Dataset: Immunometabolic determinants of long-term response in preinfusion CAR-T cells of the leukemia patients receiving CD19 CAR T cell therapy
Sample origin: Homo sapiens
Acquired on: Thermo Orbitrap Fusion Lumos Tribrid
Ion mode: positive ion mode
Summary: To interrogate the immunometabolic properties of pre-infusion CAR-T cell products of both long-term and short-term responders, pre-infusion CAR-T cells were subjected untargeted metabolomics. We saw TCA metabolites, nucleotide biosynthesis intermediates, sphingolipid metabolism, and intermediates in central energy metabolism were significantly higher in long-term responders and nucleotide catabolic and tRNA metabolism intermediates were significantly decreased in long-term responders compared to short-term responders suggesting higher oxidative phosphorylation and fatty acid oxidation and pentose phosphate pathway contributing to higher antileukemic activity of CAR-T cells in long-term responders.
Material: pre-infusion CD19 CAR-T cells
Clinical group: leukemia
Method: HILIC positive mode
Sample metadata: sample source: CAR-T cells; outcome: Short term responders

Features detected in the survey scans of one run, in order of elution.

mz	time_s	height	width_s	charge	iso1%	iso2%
646.379	51	3.7e5	3	-	-	-
762.500	51	3.5e5	2	-	-	-
522.307	51	2.4e5	2	-	-	-
720.301	51	2.1e5	3	-	-	-
680.480	51	2.0e5	6	-	-	-
309.206	51	1.9e5	6	-	-	-
339.290	51	1.8e5	7	-	-	-
541.373	51	1.8e5	4	-	-	-
579.167	51	1.7e5	3	-	-	-
736.543	51	1.6e5	3	-	-	-
577.519	51	1.6e5	3	-	-	-
659.287	51	1.6e5	4	-	-	-
175.016	51	1.5e5	4	-	-	-
429.089	51	1.5e5	6	-	-	-
281.051	51	1.3e5	3	-	-	-
341.269	52	9.0e5	4	1	22	-
140.082	52	7.2e5	3	-	-	-
446.275	52	6.1e5	4	-	-	-
429.248	52	5.7e5	7	1	19	-
632.364	52	4.7e5	4	-	-	-
472.340	52	4.2e5	3	-	-	-
122.071	52	3.8e5	3	-	-	-
674.462	52	3.0e5	3	-	-	-
299.162	52	2.7e5	3	-	-	-
96.056	52	1.8e5	24	-	-	-
430.283	52	1.7e5	3	-	-	-
297.243	52	1.4e5	4	-	-	-
683.347	52	7.0e5	5	1	36	-
369.351	52	6.8e5	6	-	-	-
327.078	52	5.1e5	4	-	-	-
525.180	52	5.0e5	4	-	-	-
359.279	52	4.7e5	3	-	-	-
98.984	52	4.2e5	5	-	-	-
542.207	52	4.0e5	3	-	-	-
690.457	52	4.0e5	4	1	41	-
618.348	52	3.3e5	3	-	-	-
209.117	52	1.8e5	3	-	-	-
429.373	52	1.6e5	5	-	-	-
327.008	52	1.4e5	4	-	-	-
161.096	52	1.3e5	4	-	-	-
329.005	52	1.0e5	9	-	-	-
386.209	53	4.8e5	3	-	-	-
313.120	53	3.9e5	3	-	-	-
369.183	53	1.0e6	3	1	25	-
723.541	53	7.9e5	3	2	67	-
385.347	53	7.8e5	5	-	-	-
303.232	53	7.6e5	3	-	-	-
752.562	53	6.8e5	3	2	91	-
303.305	53	6.4e5	3	-	-	-
178.286	53	6.2e5	3	-	-	-
140.107	53	5.2e5	5	-	-	-
345.263	53	5.1e5	2	-	-	-
781.583	53	4.5e5	3	2	58	-
312.326	53	4.2e5	3	-	-	-
545.369	53	3.5e5	4	-	-	-
227.164	53	3.5e5	5	-	-	-
279.159	53	3.2e5	5	-	-	-
675.676	53	3.1e5	2	-	-	-
196.133	53	2.9e5	56	-	-	-
126.111	53	2.6e5	58	-	-	-
149.096	53	2.4e5	5	-	-	-
101.060	53	2.3e5	3	-	-	-
547.400	53	1.9e5	3	-	-	-
255.196	53	1.7e5	7	-	-	-
294.206	53	1.6e5	4	-	-	-
295.227	53	1.6e5	5	-	-	-
378.212	53	1.5e5	3	-	-	-
538.164	53	1.4e5	26	-	-	-
333.300	54	9.1e5	3	-	-	-
123.100	54	8.6e5	9	-	-	-
163.148	54	8.2e5	3	-	-	-
282.279	54	6.5e5	3	-	-	-
376.259	54	5.9e5	3	-	-	-
366.373	54	5.2e5	4	-	-	-
382.368	54	4.3e5	2	-	-	-
181.159	54	4.0e5	4	-	-	-
474.310	54	3.6e5	5	-	-	-
259.169	54	3.5e5	6	-	-	-
408.369	54	3.4e5	6	-	-	-
706.452	54	3.3e5	4	-	-	-
460.293	54	3.2e5	5	-	-	-
240.232	54	3.2e5	5	-	-	-
170.154	54	3.1e5	8	-	-	-
254.248	54	3.0e5	6	-	-	-
393.287	54	2.8e5	4	-	-	-
131.085	54	2.8e5	8	-	-	-
447.311	54	2.6e5	5	-	-	-
237.185	54	2.6e5	9	-	-	-
242.175	54	2.1e5	6	-	-	-
304.176	54	2.0e5	4	-	-	-
237.149	54	1.9e5	6	-	-	-
143.118	54	1.8e5	54	-	-	-
336.310	54	1.8e5	4	-	-	-
241.143	54	1.7e5	3	-	-	-
284.295	54	1.6e5	4	-	-	-
410.374	55	9.8e5	2	-	-	-
355.320	55	6.8e5	4	-	-	-
337.311	55	6.2e5	2	-	-	-
380.353	55	5.7e5	4	-	-	-
178.283	55	5.5e5	5	-	-	-
